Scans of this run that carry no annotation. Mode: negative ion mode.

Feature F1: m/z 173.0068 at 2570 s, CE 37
Mz <- c(61.065, 62.031, 65.890, 75.009, 154.948)
RelativeIntensity <- c(2, 2, 2, 100, 36)

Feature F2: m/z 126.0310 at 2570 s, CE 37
Mz <- c(72.367, 79.293, 79.958, 85.335, 126.031)
RelativeIntensity <- c(56, 43, 41, 43, 100)

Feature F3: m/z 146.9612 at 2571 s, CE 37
Mz <- c(50.040, 53.886, 69.519, 104.680, 118.966)
RelativeIntensity <- c(76, 85, 80, 95, 100)

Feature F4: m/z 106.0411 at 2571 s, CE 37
Mz <- c(50.891, 55.338, 94.796, 106.041)
RelativeIntensity <- c(20, 21, 22, 100)

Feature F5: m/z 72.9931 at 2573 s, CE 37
Mz <- c(59.924, 72.993)
RelativeIntensity <- c(52, 100)

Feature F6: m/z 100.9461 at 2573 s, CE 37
Mz <- c(61.461, 68.115, 88.098, 92.570, 95.695, 100.946)
RelativeIntensity <- c(9, 8, 8, 7, 7, 100)

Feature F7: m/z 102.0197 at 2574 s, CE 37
Mz <- c(56.502, 61.727, 72.542, 79.069)
RelativeIntensity <- c(67, 71, 100, 66)

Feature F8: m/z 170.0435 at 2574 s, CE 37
Mz <- c(61.925, 102.056, 109.017, 112.972, 159.170)
RelativeIntensity <- c(10, 100, 9, 9, 11)

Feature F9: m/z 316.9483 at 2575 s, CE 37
Mz <- c(72.883, 82.022, 112.986, 126.905, 243.956)
RelativeIntensity <- c(9, 5, 47, 100, 6)

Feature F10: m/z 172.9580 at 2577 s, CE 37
Mz <- c(75.009, 124.968, 137.009, 154.947, 172.958)
RelativeIntensity <- c(100, 2, 2, 27, 2)

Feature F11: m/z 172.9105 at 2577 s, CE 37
Mz <- c(52.291, 53.826, 59.456, 75.009, 119.329, 154.947)
RelativeIntensity <- c(2, 3, 3, 100, 2, 44)

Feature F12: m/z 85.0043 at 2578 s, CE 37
Mz <- c(70.975, 70.979, 73.024, 85.004)
RelativeIntensity <- c(11, 39, 8, 100)

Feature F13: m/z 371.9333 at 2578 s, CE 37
Mz <- c(50.675, 51.634, 53.648, 72.121, 72.124, 126.905, 133.725, 143.420, 165.209, 177.282)
RelativeIntensity <- c(22, 20, 29, 27, 30, 100, 24, 25, 24, 26)

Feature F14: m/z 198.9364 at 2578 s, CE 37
Mz <- c(51.024, 98.957, 114.952, 142.947)
RelativeIntensity <- c(42, 68, 83, 100)

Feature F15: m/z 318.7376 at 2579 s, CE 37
Mz <- c(79.989, 126.905, 130.099, 181.783, 318.738)
RelativeIntensity <- c(5, 13, 6, 5, 100)

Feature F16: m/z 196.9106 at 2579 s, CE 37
Mz <- c(69.450, 71.243, 71.268, 126.905, 128.814, 168.969, 196.911)
RelativeIntensity <- c(3, 16, 4, 100, 3, 4, 7)

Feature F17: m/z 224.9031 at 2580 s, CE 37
Mz <- c(126.905, 224.903)
RelativeIntensity <- c(100, 4)

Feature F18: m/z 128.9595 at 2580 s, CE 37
Mz <- c(59.961, 91.551, 95.188, 104.517, 113.447)
RelativeIntensity <- c(84, 93, 100, 98, 92)

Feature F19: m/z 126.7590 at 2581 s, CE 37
Mz <- c(126.905)
RelativeIntensity <- c(100)

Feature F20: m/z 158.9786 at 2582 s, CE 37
Mz <- c(50.375, 72.441, 88.433, 101.249, 130.984)
RelativeIntensity <- c(17, 21, 19, 21, 100)

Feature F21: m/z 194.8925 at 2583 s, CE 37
Mz <- c(126.905, 194.892)
RelativeIntensity <- c(100, 4)

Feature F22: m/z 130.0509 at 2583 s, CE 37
Mz <- c(61.988, 62.917, 77.080, 87.945)
RelativeIntensity <- c(100, 63, 71, 67)

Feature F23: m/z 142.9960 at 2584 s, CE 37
Mz <- c(53.001, 72.079, 73.038, 75.009)
RelativeIntensity <- c(7, 10, 6, 100)

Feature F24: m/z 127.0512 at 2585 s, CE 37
Mz <- c(126.905)
RelativeIntensity <- c(100)

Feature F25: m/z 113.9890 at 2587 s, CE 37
Mz <- c(50.500, 64.722, 92.433, 103.892, 108.331)
RelativeIntensity <- c(89, 87, 100, 87, 87)

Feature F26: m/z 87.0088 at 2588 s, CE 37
Mz <- c(70.830, 72.563, 82.129)
RelativeIntensity <- c(65, 100, 68)

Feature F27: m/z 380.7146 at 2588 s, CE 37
Mz <- c(50.202, 50.541, 50.556, 55.868, 67.634, 88.577, 102.271, 124.785, 126.905, 153.288, 187.072, 380.715)
RelativeIntensity <- c(2, 2, 2, 2, 2, 2, 2, 2, 100, 2, 2, 17)

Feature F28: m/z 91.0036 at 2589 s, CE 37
Mz <- c(59.691, 66.455, 73.520)
RelativeIntensity <- c(100, 89, 97)

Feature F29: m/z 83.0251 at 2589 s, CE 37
Mz <- c(59.113, 83.025)
RelativeIntensity <- c(11, 100)

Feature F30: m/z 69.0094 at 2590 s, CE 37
Mz <- c(67.324, 69.009)
RelativeIntensity <- c(18, 100)

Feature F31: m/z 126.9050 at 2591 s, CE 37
Mz <- c(126.905)
RelativeIntensity <- c(100)

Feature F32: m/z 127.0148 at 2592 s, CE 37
Mz <- c(126.905)
RelativeIntensity <- c(100)

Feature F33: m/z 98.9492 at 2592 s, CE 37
Mz <- c(56.077, 66.057, 70.732, 81.226, 88.648, 98.949)
RelativeIntensity <- c(2, 2, 2, 3, 2, 100)

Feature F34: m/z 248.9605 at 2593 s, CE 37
Mz <- c(62.832, 78.973, 100.709, 107.390, 112.986, 149.348, 234.134)
RelativeIntensity <- c(14, 16, 13, 14, 100, 14, 14)

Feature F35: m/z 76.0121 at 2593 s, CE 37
Mz <- c(54.636, 61.619, 62.095, 76.012)
RelativeIntensity <- c(15, 13, 15, 100)

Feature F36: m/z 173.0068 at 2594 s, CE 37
Mz <- c(72.486, 75.009, 78.300, 89.182, 94.653, 154.948)
RelativeIntensity <- c(2, 100, 1, 2, 1, 30)

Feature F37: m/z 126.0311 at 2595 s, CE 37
Mz <- c(70.693, 72.366, 93.987, 119.342, 126.031)
RelativeIntensity <- c(63, 100, 62, 57, 93)

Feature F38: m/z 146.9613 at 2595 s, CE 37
Mz <- c(81.514, 105.255, 111.027, 132.478)
RelativeIntensity <- c(83, 83, 79, 100)

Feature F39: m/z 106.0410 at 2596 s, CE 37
Mz <- c(66.680, 68.004, 85.196, 96.492, 106.041)
RelativeIntensity <- c(14, 17, 15, 14, 100)

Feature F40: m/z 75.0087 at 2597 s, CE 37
Mz <- c(72.993, 75.009)
RelativeIntensity <- c(7, 100)

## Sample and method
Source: Mus musculus
MS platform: Thermo Q Exactive Plus Orbitrap
Sample: material: primary hepatocytes; time: 60 min after glutamine; treatment: 5 mM glutamine resupply after glutamine-free medium; genotype: GLS2 knockout; chromatography: Other; HILICpak VT50 2D column (150 mm x 2.0 mm, 5 µm particle size, Shodex, Japan)
Project: GLS2KO vs WT mouse hepatocytes
